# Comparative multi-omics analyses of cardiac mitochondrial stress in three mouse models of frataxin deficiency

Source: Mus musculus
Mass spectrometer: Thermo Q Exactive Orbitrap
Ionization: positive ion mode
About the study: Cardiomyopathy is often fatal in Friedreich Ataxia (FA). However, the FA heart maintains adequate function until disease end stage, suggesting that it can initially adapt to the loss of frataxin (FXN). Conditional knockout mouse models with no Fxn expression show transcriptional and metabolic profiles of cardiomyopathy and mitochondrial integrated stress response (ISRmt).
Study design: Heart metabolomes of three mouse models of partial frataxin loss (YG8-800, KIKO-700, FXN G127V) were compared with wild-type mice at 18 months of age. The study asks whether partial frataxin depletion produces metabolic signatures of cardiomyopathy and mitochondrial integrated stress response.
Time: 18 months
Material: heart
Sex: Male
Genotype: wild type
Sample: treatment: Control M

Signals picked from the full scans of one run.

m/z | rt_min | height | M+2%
260.044 | 9.13 | 5.3e4 | -
141.102 | 9.13 | 4.9e4 | -
272.126 | 9.15 | 1.5e5 | -
194.085 | 9.15 | 1.5e5 | -
129.066 | 9.15 | 1.4e5 | -
278.008 | 9.15 | 1.3e5 | -
205.155 | 9.15 | 1.3e5 | -
244.129 | 9.15 | 1.0e5 | -
267.113 | 9.15 | 1.0e5 | -
423.115 | 9.15 | 9.6e4 | -
244.111 | 9.15 | 8.3e4 | -
87.044 | 9.15 | 7.6e4 | -
241.155 | 9.15 | 6.8e4 | -
460.041 | 9.15 | 6.4e4 | -
145.097 | 9.15 | 5.8e4 | -
270.148 | 9.15 | 5.8e4 | -
161.092 | 9.17 | 2.9e5 | -
407.101 | 9.17 | 2.2e5 | -
369.154 | 9.17 | 1.8e5 | -
255.091 | 9.17 | 1.0e5 | -
286.026 | 9.17 | 9.1e4 | -
102.066 | 9.17 | 8.3e4 | -
279.093 | 9.17 | 8.0e4 | -
270.049 | 9.17 | 7.7e4 | -
193.144 | 9.17 | 7.7e4 | -
190.050 | 9.17 | 6.6e4 | -
147.081 | 9.17 | 6.6e4 | -
172.170 | 9.17 | 5.6e4 | -
368.030 | 9.17 | 5.4e4 | -
265.069 | 9.17 | 5.1e4 | -
159.100 | 9.17 | 5.0e4 | -
181.097 | 9.17 | 4.2e4 | -
195.088 | 9.17 | 4.2e4 | -
400.020 | 9.17 | 4.1e4 | -
371.116 | 9.17 | 4.1e4 | -
248.036 | 9.17 | 4.1e4 | -
165.102 | 9.17 | 4.0e4 | -
172.112 | 9.17 | 3.0e4 | -
139.050 | 9.19 | 2.1e5 | -
246.108 | 9.19 | 8.9e4 | -
131.163 | 9.19 | 8.4e4 | -
129.139 | 9.19 | 7.0e4 | -
200.059 | 9.19 | 5.2e4 | -
152.057 | 9.19 | 5.1e4 | -
89.071 | 9.19 | 5.1e4 | -
568.421 | 9.19 | 5.0e4 | -
112.112 | 9.19 | 4.2e4 | -
301.101 | 9.19 | 4.1e4 | -
378.038 | 9.19 | 3.8e4 | -
188.071 | 9.19 | 3.7e4 | -
245.043 | 9.19 | 3.7e4 | -
167.055 | 9.19 | 3.6e4 | -
181.015 | 9.19 | 3.4e4 | -
153.066 | 9.21 | 1.1e5 | -
439.146 | 9.21 | 8.6e4 | -
384.043 | 9.21 | 7.1e4 | -
179.054 | 9.21 | 5.7e4 | -
230.114 | 9.21 | 5.7e4 | -
164.092 | 9.21 | 4.8e4 | -
211.097 | 9.21 | 4.6e4 | -
261.101 | 9.21 | 3.9e4 | -
178.107 | 9.23 | 4.3e5 | 9
158.165 | 9.23 | 3.4e5 | -
157.061 | 9.23 | 1.8e5 | -
122.066 | 9.23 | 1.7e5 | -
170.970 | 9.23 | 1.1e5 | -
147.077 | 9.23 | 1.1e5 | -
226.048 | 9.23 | 9.5e4 | -
417.150 | 9.23 | 7.7e4 | -
135.055 | 9.23 | 7.6e4 | -
176.092 | 9.23 | 7.4e4 | -
127.050 | 9.23 | 6.6e4 | -
171.090 | 9.23 | 5.8e4 | -
308.009 | 9.23 | 5.2e4 | -
150.077 | 9.23 | 4.7e4 | -
288.144 | 9.23 | 4.7e4 | -
376.031 | 9.23 | 4.4e4 | -
144.138 | 9.23 | 4.2e4 | -
384.055 | 9.23 | 4.2e4 | -
302.095 | 9.25 | 1.2e5 | -
176.139 | 9.25 | 1.1e5 | -
203.103 | 9.25 | 8.0e4 | -
340.054 | 9.25 | 6.4e4 | -
157.097 | 9.25 | 6.1e4 | -
334.129 | 9.25 | 5.9e4 | -
297.991 | 9.25 | 4.8e4 | -
182.092 | 9.25 | 4.5e4 | -
833.240 | 9.25 | 3.5e4 | -
107.070 | 9.25 | 3.3e4 | -
179.082 | 9.25 | 3.2e4 | -
96.056 | 9.25 | 3.1e4 | -
102.034 | 9.27 | 5.4e4 | -
181.020 | 9.27 | 4.6e4 | -
400.075 | 9.27 | 3.9e4 | -
270.062 | 9.27 | 3.6e4 | -
122.078 | 9.30 | 3.9e5 | -
204.098 | 9.30 | 2.3e5 | -
188.128 | 9.30 | 1.6e5 | -
318.072 | 9.30 | 9.3e4 | -
165.114 | 9.30 | 6.3e4 | -
277.089 | 9.30 | 6.2e4 | -
324.077 | 9.30 | 6.0e4 | -
378.093 | 9.30 | 3.6e4 | -
172.133 | 9.30 | 3.2e4 | -
168.051 | 9.30 | 3.1e4 | -
213.123 | 9.30 | 3.1e4 | -
197.090 | 9.32 | 3.3e5 | -
219.072 | 9.32 | 6.8e4 | -
250.051 | 9.32 | 6.0e4 | -
181.037 | 9.32 | 4.8e4 | -
259.190 | 9.32 | 3.8e4 | -
218.034 | 9.32 | 3.4e4 | -
150.113 | 9.32 | 3.1e4 | -
234.077 | 9.34 | 2.4e5 | -
298.046 | 9.34 | 1.6e5 | -
255.155 | 9.34 | 1.4e5 | -
282.068 | 9.34 | 9.9e4 | -
190.107 | 9.34 | 6.9e4 | -
297.007 | 9.34 | 5.2e4 | -
108.081 | 9.34 | 4.7e4 | -
223.008 | 9.34 | 4.1e4 | -
98.060 | 9.34 | 3.9e4 | -
203.126 | 9.34 | 3.2e4 | -
194.102 | 9.36 | 3.7e5 | -
203.015 | 9.36 | 1.3e5 | -
361.005 | 9.36 | 4.0e4 | -
140.070 | 9.36 | 3.5e4 | -
109.076 | 9.38 | 1.8e5 | -
192.087 | 9.38 | 9.2e4 | -
146.019 | 9.38 | 6.1e4 | -
158.118 | 9.38 | 4.3e4 | -
128.082 | 9.38 | 4.1e4 | -
181.037 | 9.38 | 4.0e4 | -
277.137 | 9.38 | 3.2e4 | -
284.134 | 9.40 | 3.6e5 | -
205.068 | 9.40 | 9.6e4 | -
157.134 | 9.40 | 6.3e4 | -
306.116 | 9.40 | 4.8e4 | -
162.087 | 9.40 | 3.2e4 | -
134.118 | 9.42 | 2.6e5 | -
194.118 | 9.42 | 1.9e5 | -
174.113 | 9.42 | 1.8e5 | -
230.140 | 9.42 | 9.9e4 | -
279.001 | 9.42 | 7.4e4 | -
281.030 | 9.42 | 6.5e4 | -
191.082 | 9.42 | 3.4e4 | -
258.110 | 9.44 | 3.3e5 | -
127.050 | 9.44 | 2.2e5 | -
239.019 | 9.44 | 7.3e4 | -
422.159 | 9.44 | 6.8e4 | -
176.120 | 9.44 | 4.7e4 | -
281.054 | 9.44 | 4.6e4 | -
404.149 | 9.44 | 4.3e4 | -
158.081 | 9.47 | 5.9e4 | -
170.048 | 9.47 | 5.8e4 | -
180.978 | 9.47 | 5.3e4 | -
280.092 | 9.47 | 4.7e4 | -
265.077 | 9.47 | 3.9e4 | -
322.161 | 9.47 | 3.8e4 | -
145.134 | 9.47 | 3.6e4 | -
308.091 | 9.47 | 3.4e4 | -
231.098 | 9.47 | 3.4e4 | -
203.139 | 9.49 | 1.4e5 | -
262.982 | 9.49 | 1.4e5 | -
206.028 | 9.49 | 1.3e5 | -
128.953 | 9.49 | 1.3e5 | -
117.066 | 9.49 | 1.0e5 | -
385.129 | 9.49 | 9.1e4 | -
207.124 | 9.49 | 3.0e4 | -
225.029 | 9.51 | 7.1e4 | -
103.131 | 9.51 | 6.0e4 | -
179.995 | 9.51 | 4.8e4 | -
151.050 | 9.51 | 3.1e4 | -
177.087 | 9.53 | 4.6e4 | -
379.994 | 9.53 | 3.6e4 | -
144.982 | 9.55 | 1.1e5 | -
172.116 | 9.55 | 3.3e4 | -
124.087 | 9.57 | 3.8e5 | -
206.102 | 9.57 | 1.3e5 | -
103.087 | 9.57 | 8.1e4 | -
183.044 | 9.60 | 3.8e5 | -
169.097 | 9.60 | 6.1e4 | -
204.110 | 9.60 | 4.0e4 | -
276.144 | 9.62 | 3.0e5 | -
247.004 | 9.62 | 1.0e5 | -
288.192 | 9.62 | 8.6e4 | -
227.007 | 9.62 | 6.0e4 | -
162.076 | 9.62 | 4.8e4 | -
123.092 | 9.62 | 3.4e4 | -
188.035 | 9.64 | 8.8e4 | -
214.074 | 9.64 | 5.2e4 | -
241.023 | 9.64 | 4.6e4 | -
210.017 | 9.64 | 4.3e4 | -
149.027 | 9.64 | 4.1e4 | -
154.086 | 9.64 | 4.0e4 | -
364.016 | 9.64 | 4.0e4 | -
138.022 | 9.64 | 3.6e4 | -
197.059 | 9.66 | 3.5e5 | -
171.113 | 9.66 | 3.4e5 | -
290.160 | 9.66 | 2.7e5 | -
219.041 | 9.66 | 8.6e4 | -
247.140 | 9.66 | 6.6e4 | -
237.054 | 9.66 | 6.6e4 | -
264.133 | 9.66 | 6.5e4 | -
263.073 | 9.66 | 3.8e4 | -
333.054 | 9.66 | 3.1e4 | -
254.081 | 9.68 | 4.4e5 | -
148.097 | 9.68 | 1.3e5 | -
276.063 | 9.68 | 9.9e4 | -
824.112 | 9.68 | 5.2e4 | -
273.108 | 9.68 | 5.2e4 | -
416.373 | 9.68 | 3.3e4 | -
225.196 | 9.68 | 3.2e4 | -
168.077 | 9.70 | 2.1e5 | -
210.097 | 9.70 | 2.1e5 | -
131.118 | 9.70 | 9.5e4 | -
279.039 | 9.70 | 7.0e4 | -
164.136 | 9.70 | 6.1e4 | -
174.087 | 9.70 | 4.3e4 | -
236.070 | 9.70 | 4.1e4 | -
76.076 | 9.70 | 3.2e4 | -
808.147 | 9.72 | 1.7e5 | -
263.061 | 9.72 | 1.0e5 | -
320.065 | 9.72 | 8.1e4 | -
279.101 | 9.72 | 5.8e4 | -
239.139 | 9.72 | 5.2e4 | -
193.002 | 9.72 | 3.2e4 | -
372.083 | 9.74 | 1.5e5 | -
142.123 | 9.74 | 7.2e4 | -
362.083 | 9.74 | 6.9e4 | -
159.157 | 9.74 | 6.8e4 | -
186.034 | 9.74 | 5.9e4 | -
163.050 | 9.74 | 4.3e4 | -
288.144 | 9.74 | 4.0e4 | -
178.050 | 9.74 | 3.7e4 | -
176.041 | 9.77 | 2.3e5 | -
296.066 | 9.77 | 2.3e5 | -
356.078 | 9.77 | 2.3e5 | -
340.101 | 9.77 | 1.3e5 | -
221.018 | 9.77 | 1.1e5 | -
293.053 | 9.77 | 9.2e4 | -
227.061 | 9.77 | 6.3e4 | -
111.092 | 9.77 | 5.4e4 | -
420.332 | 9.77 | 5.2e4 | -
205.118 | 9.77 | 4.5e4 | -
419.315 | 9.77 | 3.6e4 | -
170.096 | 9.77 | 3.6e4 | -
537.195 | 9.79 | 1.9e5 | -
161.071 | 9.79 | 9.3e4 | -
171.138 | 9.79 | 8.9e4 | -
113.035 | 9.79 | 3.9e4 | -
411.161 | 9.81 | 3.3e5 | -
673.302 | 9.81 | 1.5e5 | -
361.114 | 9.81 | 1.3e5 | -
285.116 | 9.81 | 7.7e4 | -
646.283 | 9.81 | 6.4e4 | -
515.213 | 9.83 | 3.4e5 | -
258.121 | 9.83 | 2.6e5 | -
432.162 | 9.83 | 2.0e5 | -
563.232 | 9.83 | 1.6e5 | -
678.336 | 9.85 | 3.2e5 | -
241.130 | 9.85 | 2.9e5 | -
782.388 | 9.85 | 1.9e5 | -
810.408 | 9.85 | 1.1e5 | -
286.132 | 9.85 | 9.9e4 | -
212.034 | 9.85 | 9.5e4 | -
257.091 | 9.85 | 6.0e4 | -
694.303 | 9.85 | 5.1e4 | -
259.107 | 9.87 | 1.6e5 | -
237.083 | 9.87 | 1.2e5 | -
610.184 | 9.87 | 5.4e4 | -
185.165 | 9.89 | 1.2e5 | -
72.055 | 9.91 | 4.3e5 | -
170.033 | 9.91 | 2.4e5 | -
798.915 | 9.91 | 1.5e5 | -
547.268 | 9.93 | 2.5e5 | -
132.446 | 9.93 | 2.4e5 | -
214.067 | 9.93 | 2.1e5 | -
263.165 | 9.93 | 2.1e5 | -
115.086 | 9.93 | 1.7e5 | -
521.253 | 9.93 | 1.6e5 | -
863.946 | 9.93 | 1.6e5 | -
114.055 | 9.93 | 1.5e5 | -
929.482 | 9.93 | 6.6e4 | -
417.201 | 9.93 | 5.2e4 | -
853.460 | 9.95 | 2.8e5 | -
984.029 | 9.95 | 2.8e5 | -
230.045 | 9.95 | 2.5e5 | -
263.169 | 9.95 | 1.6e5 | -
87.055 | 9.95 | 1.5e5 | -
87.079 | 9.97 | 4.2e5 | -
184.073 | 9.97 | 2.6e5 | -
995.017 | 9.97 | 1.6e5 | -
721.890 | 9.97 | 5.8e4 | -
255.094 | 9.99 | 3.5e5 | -
787.924 | 9.99 | 2.1e5 | -
416.185 | 9.99 | 1.7e5 | -
177.075 | 9.99 | 1.7e5 | -
852.959 | 10.01 | 3.6e5 | -
137.065 | 10.01 | 1.9e5 | -
128.070 | 10.01 | 1.5e5 | -
679.337 | 10.01 | 6.2e4 | -
72.054 | 10.01 | 6.0e4 | -
102.055 | 10.03 | 3.7e5 | -
245.136 | 10.03 | 2.7e5 | -
984.529 | 10.03 | 2.4e5 | -
114.060 | 10.03 | 1.7e5 | -
578.416 | 10.03 | 1.6e5 | -
182.081 | 10.03 | 1.0e5 | -
276.077 | 10.03 | 7.2e4 | -
132.044 | 10.05 | 3.9e5 | -
788.427 | 10.05 | 3.6e5 | -
102.066 | 10.05 | 3.1e5 | -
376.176 | 10.05 | 2.9e5 | -
798.412 | 10.05 | 1.9e5 | -
125.107 | 10.05 | 1.4e5 | -
760.220 | 10.05 | 5.9e4 | -
87.079 | 10.07 | 3.2e5 | -
231.093 | 10.07 | 1.9e5 | -
609.794 | 10.07 | 4.9e4 | -
137.071 | 10.09 | 1.9e5 | -
263.165 | 10.09 | 1.8e5 | -
179.064 | 10.09 | 1.3e5 | -
863.949 | 10.09 | 1.3e5 | -
127.032 | 10.11 | 3.2e5 | -
184.090 | 10.11 | 2.6e5 | -
363.161 | 10.11 | 2.0e5 | -
130.087 | 10.11 | 1.5e5 | -
251.185 | 10.11 | 1.2e5 | -
86.071 | 10.11 | 1.2e5 | -
132.038 | 10.13 | 2.9e5 | -
809.406 | 10.13 | 2.8e5 | -
155.062 | 10.13 | 1.7e5 | -
547.253 | 10.13 | 1.5e5 | -
201.117 | 10.13 | 1.4e5 | -
113.071 | 10.13 | 1.2e5 | -
90.051 | 10.13 | 1.1e5 | -
684.202 | 10.13 | 9.8e4 | -
155.093 | 10.13 | 8.4e4 | -
74.060 | 10.15 | 3.7e5 | -
190.130 | 10.15 | 3.4e5 | -
547.269 | 10.15 | 2.1e5 | -
623.304 | 10.15 | 2.0e5 | -
208.075 | 10.15 | 1.5e5 | -
492.235 | 10.15 | 1.4e5 | -
149.060 | 10.15 | 1.2e5 | -
171.138 | 10.15 | 1.2e5 | -
116.107 | 10.15 | 8.9e4 | -
119.061 | 10.15 | 5.1e4 | -
530.182 | 10.15 | 4.3e4 | -
249.156 | 10.17 | 4.3e5 | -
383.147 | 10.17 | 4.1e5 | -
114.072 | 10.17 | 2.1e5 | -
590.253 | 10.17 | 1.4e5 | -
645.285 | 10.17 | 1.4e5 | -
79.029 | 10.17 | 1.2e5 | -
758.221 | 10.17 | 1.1e5 | -
127.086 | 10.17 | 9.3e4 | -
124.076 | 10.17 | 8.7e4 | -
183.061 | 10.17 | 8.2e4 | -
107.070 | 10.17 | 4.1e4 | -
343.164 | 10.19 | 4.2e5 | -
514.217 | 10.19 | 1.5e5 | -
213.072 | 10.19 | 1.2e5 | -
168.077 | 10.19 | 1.2e5 | -
176.041 | 10.19 | 1.0e5 | -
152.082 | 10.19 | 1.0e5 | -
230.108 | 10.19 | 9.7e4 | -
91.052 | 10.19 | 9.5e4 | -
300.098 | 10.19 | 7.8e4 | -
227.223 | 10.19 | 7.8e4 | -
203.223 | 10.19 | 7.8e4 | -
157.133 | 10.19 | 6.7e4 | -
288.149 | 10.19 | 3.9e4 | -
367.065 | 10.19 | 3.8e4 | -
459.185 | 10.21 | 1.6e5 | -
400.109 | 10.21 | 1.4e5 | -
136.021 | 10.21 | 1.0e5 | -
309.069 | 10.21 | 8.5e4 | -
405.129 | 10.21 | 8.3e4 | -
142.123 | 10.21 | 8.2e4 | -
185.021 | 10.21 | 7.4e4 | -
254.045 | 10.21 | 7.1e4 | -
259.190 | 10.21 | 3.4e4 | -
112.050 | 10.23 | 4.0e5 | -
160.133 | 10.23 | 2.5e5 | -
481.167 | 10.23 | 2.1e5 | -
272.017 | 10.23 | 1.2e5 | -
457.168 | 10.23 | 9.9e4 | -
200.041 | 10.23 | 9.7e4 | -
228.054 | 10.23 | 8.3e4 | -
127.050 | 10.23 | 6.9e4 | -
329.005 | 10.23 | 6.6e4 | -
325.154 | 10.23 | 6.3e4 | -
238.067 | 10.23 | 5.7e4 | -
146.165 | 10.25 | 4.0e5 | -
140.011 | 10.25 | 3.3e5 | -
215.223 | 10.25 | 2.3e5 | -
105.042 | 10.25 | 2.3e5 | -
177.123 | 10.25 | 1.9e5 | -
